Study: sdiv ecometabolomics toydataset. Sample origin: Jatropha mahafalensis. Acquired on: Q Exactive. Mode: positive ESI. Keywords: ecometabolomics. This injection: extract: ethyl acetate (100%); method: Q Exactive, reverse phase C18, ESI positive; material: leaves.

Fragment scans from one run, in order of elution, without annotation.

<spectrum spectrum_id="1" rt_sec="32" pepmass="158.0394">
<mzs>61.012 63.999 67.994 76.999 79.022 80.021 80.025 86.004 95.010 97.995 107.001 107.998 108.995 116.006 117.003 125.011 137.002</mzs>
<intensities>19 46 10 35 1000 230 662 50 21 15 237 27 18 662 67 59 12</intensities>
</spectrum>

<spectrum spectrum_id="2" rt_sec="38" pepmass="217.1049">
<mzs>61.012 139.001 157.011 199.004 217.105</mzs>
<intensities>157 67 896 24 1000</intensities>
</spectrum>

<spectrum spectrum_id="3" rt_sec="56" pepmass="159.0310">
<mzs>55.935 61.012 63.008 63.999 65.994 72.938 79.022 81.018 86.004 107.001 107.998 108.997 116.006 117.004 118.002 125.010 128.951 135.946 146.961</mzs>
<intensities>42 22 17 38 39 13 1000 936 15 66 23 16 172 77 45 17 48 24 17</intensities>
</spectrum>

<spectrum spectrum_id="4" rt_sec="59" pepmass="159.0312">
<mzs>55.935 61.012 63.007 63.999 65.994 76.999 79.022 80.025 81.018 86.004 107.000 107.998 108.997 116.006 117.003 117.960 118.002 125.011 128.951 135.945 146.961 153.956</mzs>
<intensities>52 16 15 34 34 17 1000 16 940 23 106 24 17 228 89 13 44 22 51 27 22 16</intensities>
</spectrum>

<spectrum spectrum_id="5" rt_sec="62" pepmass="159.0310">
<mzs>55.935 61.012 63.007 63.999 65.994 72.938 76.999 79.022 81.018 86.004 107.000 107.998 108.996 116.006 117.003 117.960 118.002 125.011 128.951 135.945 146.961 153.956</mzs>
<intensities>77 22 19 38 37 18 16 1000 944 37 86 30 22 245 81 17 44 17 87 38 38 27</intensities>
</spectrum>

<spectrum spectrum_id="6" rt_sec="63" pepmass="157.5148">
<mzs>61.012 63.999 76.999 79.022 80.021 80.025 86.004 107.000 116.006 125.011</mzs>
<intensities>15 39 15 1000 11 35 27 91 215 20</intensities>
</spectrum>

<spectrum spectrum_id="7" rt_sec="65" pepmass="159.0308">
<mzs>55.935 61.012 63.999 65.994 72.938 79.022 81.018 86.004 88.969 90.948 107.000 107.998 108.997 116.006 117.003 117.960 118.002 125.011 128.951 135.945 146.961 153.956</mzs>
<intensities>114 25 30 38 34 1000 942 29 17 25 106 20 25 278 87 20 59 24 109 50 43 24</intensities>
</spectrum>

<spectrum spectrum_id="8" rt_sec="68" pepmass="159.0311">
<mzs>55.935 61.012 63.007 63.999 65.994 72.938 79.022 81.018 86.004 90.948 107.000 107.951 107.998 108.997 116.006 117.003 118.002 125.011 128.951 135.945 146.961 153.956</mzs>
<intensities>121 23 17 36 31 28 1000 953 28 22 158 18 34 25 331 94 58 21 108 56 51 34</intensities>
</spectrum>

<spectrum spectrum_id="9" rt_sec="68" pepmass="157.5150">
<mzs>61.012 63.999 76.999 79.022 80.025 86.004 107.000 116.006 125.011</mzs>
<intensities>15 33 22 1000 23 32 94 251 15</intensities>
</spectrum>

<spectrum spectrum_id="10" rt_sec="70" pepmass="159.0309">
<mzs>55.935 63.999 65.994 72.938 79.022 81.018 86.004 88.969 90.948 107.000 107.951 107.998 108.996 116.006 117.003 117.960 118.002 125.010 128.951 135.945 146.961 153.956</mzs>
<intensities>175 36 32 40 998 1000 48 28 34 171 23 34 28 393 78 26 53 30 164 81 78 43</intensities>
</spectrum>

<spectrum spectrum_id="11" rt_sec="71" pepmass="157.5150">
<mzs>61.012 63.999 76.999 79.022 80.025 86.004 107.000 116.006 125.011</mzs>
<intensities>20 33 12 1000 34 34 109 286 20</intensities>
</spectrum>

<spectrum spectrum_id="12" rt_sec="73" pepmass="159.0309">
<mzs>55.935 63.999 65.994 72.938 76.999 79.022 81.018 86.004 88.969 90.948 107.000 107.951 107.998 108.997 116.006 117.003 118.002 125.011 128.951 135.945 146.961 153.956</mzs>
<intensities>219 36 35 46 38 1000 955 62 36 57 214 36 36 34 496 83 51 43 232 105 90 62</intensities>
</spectrum>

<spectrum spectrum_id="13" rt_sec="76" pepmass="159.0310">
<mzs>55.935 63.999 72.938 79.022 81.018 86.004 88.969 89.941 90.948 107.000 107.951 107.998 116.006 117.003 117.960 118.002 125.011 125.961 128.951 135.945 146.961 153.956</mzs>
<intensities>264 46 69 1000 976 49 40 31 50 251 48 38 565 101 31 69 46 42 292 135 130 78</intensities>
</spectrum>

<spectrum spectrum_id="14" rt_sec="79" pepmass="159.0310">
<mzs>55.935 63.999 72.938 79.022 81.018 86.004 88.969 89.940 90.948 107.000 107.951 107.998 116.006 117.003 117.960 118.002 125.011 125.961 128.951 135.945 146.961 153.956</mzs>
<intensities>281 37 89 1000 925 56 36 35 68 297 40 42 665 95 37 76 44 36 265 129 131 78</intensities>
</spectrum>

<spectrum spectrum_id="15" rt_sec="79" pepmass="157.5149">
<mzs>61.012 63.999 76.999 79.022 80.021 80.025 86.004 107.000 116.006 125.011</mzs>
<intensities>17 36 22 1000 10 30 43 125 283 26</intensities>
</spectrum>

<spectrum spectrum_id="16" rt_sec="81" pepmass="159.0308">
<mzs>55.935 61.012 65.994 72.938 79.022 81.018 86.004 88.969 90.948 107.000 107.951 107.998 116.005 117.003 117.960 118.002 125.011 125.961 128.951 135.945 146.961 153.956</mzs>
<intensities>320 31 29 82 1000 913 61 41 74 322 46 59 769 126 49 81 68 42 270 127 131 73</intensities>
</spectrum>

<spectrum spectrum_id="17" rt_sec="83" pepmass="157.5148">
<mzs>61.011 63.999 76.999 79.022 80.025 86.004 97.995 107.000 116.005 125.011</mzs>
<intensities>19 39 25 1000 30 45 10 117 287 24</intensities>
</spectrum>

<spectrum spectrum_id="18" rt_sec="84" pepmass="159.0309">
<mzs>55.935 72.938 76.999 79.022 81.018 86.004 88.969 89.941 90.948 107.000 107.951 107.998 116.006 117.003 117.960 118.002 125.011 125.961 128.951 135.945 146.961 153.956</mzs>
<intensities>453 126 47 1000 985 86 60 58 101 416 54 51 955 82 62 82 72 56 438 194 191 134</intensities>
</spectrum>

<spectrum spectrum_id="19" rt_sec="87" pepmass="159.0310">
<mzs>55.935 72.938 76.999 79.022 81.018 86.004 88.969 90.948 107.000 107.951 107.998 108.997 116.006 117.003 117.960 118.002 125.011 125.961 128.951 135.945 146.961 153.956</mzs>
<intensities>406 98 56 1000 939 106 59 91 400 61 42 41 893 103 68 64 60 58 402 180 211 138</intensities>
</spectrum>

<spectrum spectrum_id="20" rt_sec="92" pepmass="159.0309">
<mzs>55.935 72.938 76.999 79.022 81.018 86.004 88.969 89.941 90.948 107.000 107.951 107.998 116.006 117.003 117.960 118.002 125.011 125.961 128.951 135.945 146.961 153.956</mzs>
<intensities>529 134 56 857 810 101 69 61 136 469 85 55 1000 91 75 71 101 71 510 214 256 159</intensities>
</spectrum>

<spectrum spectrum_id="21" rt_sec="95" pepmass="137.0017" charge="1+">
<mzs>56.966 62.019 62.991 67.055 67.994 76.999 79.022 81.071 86.004 93.070 95.009 95.086 97.995 107.000 107.990 108.995 109.065 109.102 116.006 120.001 125.011</mzs>
<intensities>27 11 10 25 32 203 26 47 437 12 99 38 36 516 28 31 23 27 1000 38 45</intensities>
</spectrum>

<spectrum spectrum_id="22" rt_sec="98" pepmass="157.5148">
<mzs>61.012 63.999 76.999 79.022 80.025 86.004 95.010 97.995 107.000 116.006 125.011</mzs>
<intensities>17 42 29 1000 25 33 19 13 155 395 31</intensities>
</spectrum>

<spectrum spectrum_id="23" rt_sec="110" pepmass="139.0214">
<mzs>56.966 67.994 76.999 79.022 86.004 93.071 95.010 97.065 97.995 107.000 107.990 108.996 116.006 116.972 118.002 120.002 125.011</mzs>
<intensities>72 21 149 35 341 17 87 12 36 482 18 40 1000 17 18 27 75</intensities>
</spectrum>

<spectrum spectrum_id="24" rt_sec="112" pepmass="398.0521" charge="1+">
<mzs>55.935 71.930 72.938 89.941 90.948 113.977 115.956 128.964 129.971 133.966 151.977 154.008 167.954 173.998 191.954 196.018 198.034 214.028 261.024 278.027 320.038 338.048</mzs>
<intensities>111 33 61 36 54 40 77 39 101 66 50 41 41 43 50 35 34 61 36 49 1000 68</intensities>
</spectrum>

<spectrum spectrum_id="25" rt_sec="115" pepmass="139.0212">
<mzs>56.966 63.998 67.994 76.999 79.022 86.004 93.070 95.009 97.065 97.995 98.985 107.000 107.990 108.995 110.997 116.005 120.002 122.005 125.011</mzs>
<intensities>87 11 22 132 28 309 16 70 14 36 14 482 16 25 12 1000 31 11 61</intensities>
</spectrum>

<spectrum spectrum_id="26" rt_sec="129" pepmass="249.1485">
<mzs>79.055 81.034 81.071 91.055 93.071 97.065 105.070 107.050 109.065 119.086 131.086 135.081 143.086 145.101 171.117 173.096 185.133 189.128 191.107 213.127 231.138 249.147</mzs>
<intensities>329 242 268 232 459 240 370 436 510 262 411 379 224 414 476 274 217 385 286 203 347 1000</intensities>
</spectrum>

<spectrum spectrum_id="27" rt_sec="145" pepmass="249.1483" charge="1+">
<mzs>67.055 79.055 81.034 91.055 93.070 95.050 99.045 105.070 107.050 107.086 117.070 119.086 121.065 131.086 143.086 147.081 173.097 185.133 191.107 213.128 231.138 249.147</mzs>
<intensities>202 366 403 200 316 180 319 295 764 212 118 305 284 252 200 310 235 239 121 263 327 1000</intensities>
</spectrum>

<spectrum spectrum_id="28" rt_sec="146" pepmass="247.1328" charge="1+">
<mzs>71.050 83.050 93.070 95.050 99.044 105.070 109.065 119.086 129.070 131.086 135.080 143.086 145.101 147.081 159.117 169.101 183.117 187.112 189.091 201.128 229.122 247.132</mzs>
<intensities>76 62 138 158 874 199 90 244 149 88 82 265 226 170 210 231 74 630 285 63 591 1000</intensities>
</spectrum>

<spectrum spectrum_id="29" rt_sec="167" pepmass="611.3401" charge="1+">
<mzs>124.107 161.057 195.099 223.131 245.115 261.108 273.148 277.141 279.157 295.152 307.187 377.194 377.970 378.008 378.050 379.210 395.206 479.264 506.095 577.336 594.201 611.341</mzs>
<intensities>24 151 210 26 140 31 39 59 152 48 26 50 71 48 31 101 33 101 24 57 29 1000</intensities>
</spectrum>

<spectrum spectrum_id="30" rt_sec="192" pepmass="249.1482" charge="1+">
<mzs>67.055 79.055 81.034 81.071 91.055 93.070 95.049 95.086 105.070 107.050 109.065 119.086 121.065 131.085 145.101 147.080 171.116 189.127 191.107 203.142 231.137 249.147</mzs>
<intensities>291 450 381 469 330 478 334 329 522 637 317 288 408 385 392 372 312 358 296 289 441 1000</intensities>
</spectrum>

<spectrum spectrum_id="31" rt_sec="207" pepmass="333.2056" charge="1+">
<mzs>69.034 81.071 93.070 95.086 105.071 107.086 109.065 109.102 119.085 121.102 123.044 131.086 133.101 135.117 145.101 151.075 161.096 173.096 191.107 297.185 315.196 333.205</mzs>
<intensities>134 164 161 192 170 206 126 160 110 120 108 175 141 109 140 109 124 112 108 323 803 1000</intensities>
</spectrum>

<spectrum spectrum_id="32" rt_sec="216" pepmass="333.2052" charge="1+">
<mzs>67.055 79.055 81.071 93.070 95.050 95.086 99.044 105.070 107.086 109.065 119.086 121.102 131.086 133.101 135.081 145.102 149.096 157.101 187.112 297.182 315.196 333.204</mzs>
<intensities>74 183 233 196 141 171 170 314 200 212 212 166 224 168 156 164 174 127 120 217 352 1000</intensities>
</spectrum>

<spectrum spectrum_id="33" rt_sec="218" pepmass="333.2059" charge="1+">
<mzs>67.055 79.055 81.071 85.065 91.055 93.071 95.086 99.045 105.070 107.086 109.065 119.086 133.101 135.081 143.086 145.101 147.117 157.101 159.117 161.096 315.196 333.205</mzs>
<intensities>112 168 267 222 200 310 120 118 215 119 271 295 180 105 108 207 114 108 103 108 515 1000</intensities>
</spectrum>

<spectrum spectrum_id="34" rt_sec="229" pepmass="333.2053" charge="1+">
<mzs>81.071 93.071 95.050 95.086 105.070 107.086 109.065 109.102 119.086 123.117 133.101 135.081 145.101 157.101 159.117 161.097 171.117 269.189 271.206 297.186 315.196 333.205</mzs>
<intensities>169 137 90 147 110 140 136 94 107 97 107 96 112 137 95 116 93 97 165 118 441 1000</intensities>
</spectrum>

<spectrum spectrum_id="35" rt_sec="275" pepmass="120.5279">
<mzs>56.966 61.012 62.019 63.999 76.999 79.022 80.025 86.004 95.009</mzs>
<intensities>10 46 11 110 58 1000 28 188 45</intensities>
</spectrum>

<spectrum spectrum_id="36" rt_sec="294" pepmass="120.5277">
<mzs>61.012 63.999 76.999 79.022 80.025 86.004 95.009</mzs>
<intensities>48 112 59 1000 27 172 43</intensities>
</spectrum>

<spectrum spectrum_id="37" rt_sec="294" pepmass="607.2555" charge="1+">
<mzs>377.905 377.949 431.188 446.171 459.185 460.188 473.199 474.206 477.192 491.209 503.245 505.189 518.195 519.202 547.234 578.216 579.227 607.255</mzs>
<intensities>9 15 9 10 26 7 19 11 8 18 11 19 52 92 111 134 7 1000</intensities>
</spectrum>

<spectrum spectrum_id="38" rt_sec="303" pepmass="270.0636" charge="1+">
<mzs>116.985 119.158 131.000 134.995 140.000 140.986 143.000 144.980 145.016 146.996 149.011 158.995 161.011 173.011 174.990 177.006 189.006 209.965 229.075 247.048 265.058 270.064</mzs>
<intensities>475 20 281 34 18 21 116 35 31 29 28 503 97 219 299 61 83 24 28 1000 567 116</intensities>
</spectrum>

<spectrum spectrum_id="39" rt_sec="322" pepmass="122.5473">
<mzs>56.966 61.008 62.991 65.995 70.014 79.019 81.001 81.018 88.024</mzs>
<intensities>297 19 13 18 262 1000 53 188 346</intensities>
</spectrum>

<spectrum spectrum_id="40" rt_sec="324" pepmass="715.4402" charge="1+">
<mzs>56.029 104.959 121.036 277.144 314.916 323.049 363.250 526.402 557.348 573.337 636.796 651.380 669.393 695.020 697.425 715.438</mzs>
<intensities>55 71 66 72 76 66 62 67 635 91 79 74 251 80 87 1000</intensities>
</spectrum>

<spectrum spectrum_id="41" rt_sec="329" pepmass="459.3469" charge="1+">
<mzs>55.055 67.055 79.055 81.071 83.050 93.071 95.086 105.070 107.086 109.102 119.086 121.102 131.086 133.101 135.117 143.085 145.101 147.117 157.101 159.117 173.133 459.345</mzs>
<intensities>211 271 266 1000 216 415 735 420 513 638 315 329 226 363 255 193 325 409 304 357 292 733</intensities>
</spectrum>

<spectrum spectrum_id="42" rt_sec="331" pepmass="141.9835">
<mzs>56.943 59.931 72.938 76.999 77.997 86.004 87.002 95.009 96.007 98.014 100.957 113.090 113.964 118.968 141.983</mzs>
<intensities>51 167 59 63 100 179 155 27 31 92 26 16 128 1000 30</intensities>
</spectrum>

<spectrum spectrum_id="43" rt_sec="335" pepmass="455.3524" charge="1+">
<mzs>81.071 93.071 107.086 109.102 119.086 121.101 133.101 135.117 147.117 161.096 179.107 189.164 207.175 215.144 229.159 231.174 233.154 247.169 377.952 377.996 437.342 455.357</mzs>
<intensities>47 95 175 105 123 48 211 206 45 81 282 299 549 126 590 85 222 156 86 78 316 1000</intensities>
</spectrum>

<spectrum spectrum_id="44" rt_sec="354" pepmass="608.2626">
<mzs>57.054 420.229 447.222 449.234 452.224 460.223 475.212 476.222 477.229 502.229 503.245 521.261 536.240 548.245 549.250 608.264</mzs>
<intensities>21 43 35 28 41 31 312 33 40 31 691 177 46 231 429 1000</intensities>
</spectrum>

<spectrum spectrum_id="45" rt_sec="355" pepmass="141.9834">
<mzs>56.943 56.966 59.931 60.045 72.938 74.098 76.999 77.997 86.004 87.002 90.948 96.007 98.014 113.964 118.968 123.978 131.974 141.983</mzs>
<intensities>29 15 184 22 19 14 64 72 124 172 21 30 87 106 1000 15 21 30</intensities>
</spectrum>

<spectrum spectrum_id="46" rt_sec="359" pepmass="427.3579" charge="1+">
<mzs>69.071 71.086 81.071 93.071 95.086 97.102 105.070 107.086 109.102 119.086 121.102 123.117 133.101 135.117 145.101 147.117 159.117 161.133 377.945 381.354 409.347 427.361</mzs>
<intensities>220 167 233 144 322 133 83 182 197 137 234 135 153 82 237 258 228 145 116 294 279 1000</intensities>
</spectrum>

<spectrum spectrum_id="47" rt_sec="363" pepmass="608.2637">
<mzs>405.209 420.233 447.219 449.234 452.222 460.227 462.207 473.199 475.213 476.220 477.220 488.221 492.253 502.237 503.245 521.259 535.234 536.240 548.243 549.250 576.240 608.263</mzs>
<intensities>24 44 30 40 36 14 27 26 258 66 65 57 29 35 591 141 42 54 207 366 25 1000</intensities>
</spectrum>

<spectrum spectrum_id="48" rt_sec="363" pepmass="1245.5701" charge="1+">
<mzs>407.222 457.240 459.214 461.197 475.208 476.217 477.227 485.235 486.204 489.229 499.215 503.245 513.228 515.246 521.257 531.240 549.253 550.258 559.234 577.245 591.261 609.271</mzs>
<intensities>14 17 20 17 31 50 27 79 33 27 16 54 15 91 34 206 24 39 116 18 210 1000</intensities>
</spectrum>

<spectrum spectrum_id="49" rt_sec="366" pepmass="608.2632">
<mzs>85.985 105.070 202.917 222.156 452.219 475.209 476.220 477.922 488.219 502.231 503.244 505.224 521.258 536.241 548.238 549.251 608.263</mzs>
<intensities>26 29 29 29 28 200 52 28 108 35 435 31 152 31 242 313 1000</intensities>
</spectrum>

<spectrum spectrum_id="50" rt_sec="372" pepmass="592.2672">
<mzs>91.980 433.238 444.191 445.200 446.207 459.218 460.226 461.233 486.235 487.249 491.246 492.253 505.224 517.224 519.237 520.248 532.245 533.255 549.249 560.239 577.241 592.267</mzs>
<intensities>8 27 6 12 8 388 119 69 7 9 29 24 10 19 55 6 35 270 11 21 43 1000</intensities>
</spectrum>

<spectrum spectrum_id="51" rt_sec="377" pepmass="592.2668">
<mzs>81.071 377.966 411.362 412.366 430.379 433.239 445.202 459.218 460.223 461.233 473.231 474.243 487.252 488.251 491.243 517.226 519.239 532.244 533.255 534.336 577.245 592.266</mzs>
<intensities>22 15 10 66 6 27 6 247 75 48 23 8 9 8 20 8 40 83 169 6 20 1000</intensities>
</spectrum>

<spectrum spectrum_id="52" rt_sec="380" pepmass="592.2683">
<mzs>95.086 412.367 433.240 445.203 446.211 459.218 460.225 461.233 473.228 476.220 488.252 491.248 492.252 505.225 517.228 519.240 520.253 532.245 533.255 560.246 577.247 592.267</mzs>
<intensities>8 28 27 20 6 331 107 55 7 8 7 18 20 11 9 54 7 40 243 9 35 1000</intensities>
</spectrum>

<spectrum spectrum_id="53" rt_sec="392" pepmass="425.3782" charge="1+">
<mzs>67.055 69.071 81.071 83.087 93.071 95.086 107.086 109.102 119.086 121.102 123.117 133.102 135.117 147.118 159.117 215.180 229.196 241.196 247.206 259.206 407.371 425.382</mzs>
<intensities>234 460 750 205 255 687 333 839 323 362 1000 323 260 217 246 217 710 382 459 333 379 870</intensities>
</spectrum>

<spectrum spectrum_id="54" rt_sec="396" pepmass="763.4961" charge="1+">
<mzs>54.034 82.983 104.977 115.117 137.900 172.864 228.971 276.116 377.953 377.998 460.484 521.695 531.243 576.398 577.370 617.403 731.805 745.481 763.494</mzs>
<intensities>48 52 51 53 53 64 51 62 212 176 58 58 68 91 353 463 55 115 1000</intensities>
</spectrum>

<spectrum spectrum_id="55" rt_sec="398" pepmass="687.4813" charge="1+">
<mzs>77.113 115.010 377.882 377.922 377.964 417.313 447.272 468.385 559.362 599.391 669.471 687.484</mzs>
<intensities>61 54 54 141 107 45 54 43 515 87 71 1000</intensities>
</spectrum>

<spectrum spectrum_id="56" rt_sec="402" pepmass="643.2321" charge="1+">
<mzs>441.182 468.197 483.222 493.181 495.159 503.248 504.175 509.173 519.197 520.166 522.188 523.193 537.210 549.203 555.217 565.201 575.186 584.221 593.197 611.205 625.223 643.234</mzs>
<intensities>23 12 35 28 30 24 11 12 101 31 11 54 37 78 23 125 50 24 121 20 350 1000</intensities>
</spectrum>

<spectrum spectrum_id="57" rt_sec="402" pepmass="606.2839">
<mzs>67.055 109.116 172.787 278.224 377.909 377.951 377.993 433.240 459.157 459.217 460.226 461.232 473.710 505.262 519.240 531.238 546.263 547.270 563.263 574.254 591.261 606.283</mzs>
<intensities>13 11 14 13 20 45 16 59 15 440 76 59 13 24 85 17 27 248 15 49 22 1000</intensities>
</spectrum>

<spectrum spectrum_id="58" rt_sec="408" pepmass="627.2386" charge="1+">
<mzs>377.922 377.963 567.213 592.068 627.239</mzs>
<intensities>82 126 221 45 1000</intensities>
</spectrum>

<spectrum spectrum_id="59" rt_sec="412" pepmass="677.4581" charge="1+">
<mzs>67.055 138.029 161.093 198.052 207.100 211.059 251.085 277.336 361.184 394.266 407.277 435.240 467.185 507.365 519.367 569.179 573.414 613.414 631.429 643.456 659.458 677.465</mzs>
<intensities>38 140 34 49 55 160 32 36 31 35 113 46 32 61 1000 36 447 46 164 239 41 817</intensities>
</spectrum>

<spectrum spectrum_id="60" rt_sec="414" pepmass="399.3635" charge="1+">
<mzs>69.071 71.086 81.071 83.087 95.086 97.102 105.071 107.086 109.102 133.102 145.101 147.118 159.117 163.112 173.132 177.128 187.148 189.092 199.148 241.195 381.352 399.361</mzs>
<intensities>120 70 129 74 305 79 99 111 192 294 295 203 300 106 65 73 63 119 196 62 502 1000</intensities>
</spectrum>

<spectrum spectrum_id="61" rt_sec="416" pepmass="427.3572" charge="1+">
<mzs>57.071 69.071 81.071 83.086 93.070 95.086 97.102 105.070 107.086 109.102 119.086 121.102 123.117 133.101 145.102 147.117 149.133 159.117 161.133 381.352 409.347 427.355</mzs>
<intensities>71 215 201 72 80 386 83 147 192 410 152 77 150 84 212 292 67 273 90 312 247 1000</intensities>
</spectrum>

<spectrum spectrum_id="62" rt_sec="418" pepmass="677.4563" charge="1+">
<mzs>95.086 139.037 211.058 247.131 277.138 313.274 327.771 349.199 407.279 435.236 507.370 517.394 519.367 533.383 547.399 559.397 627.454 631.446 641.435 643.454 659.460 677.464</mzs>
<intensities>33 24 93 32 23 28 23 30 137 181 30 150 660 362 31 451 26 36 25 247 102 1000</intensities>
</spectrum>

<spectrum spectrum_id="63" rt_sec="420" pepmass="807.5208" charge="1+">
<mzs>201.860 295.148 377.916 377.959 378.007 569.332 680.449 721.452 723.684 761.484 789.503 807.523</mzs>
<intensities>52 62 171 220 53 232 75 536 63 466 130 1000</intensities>
</spectrum>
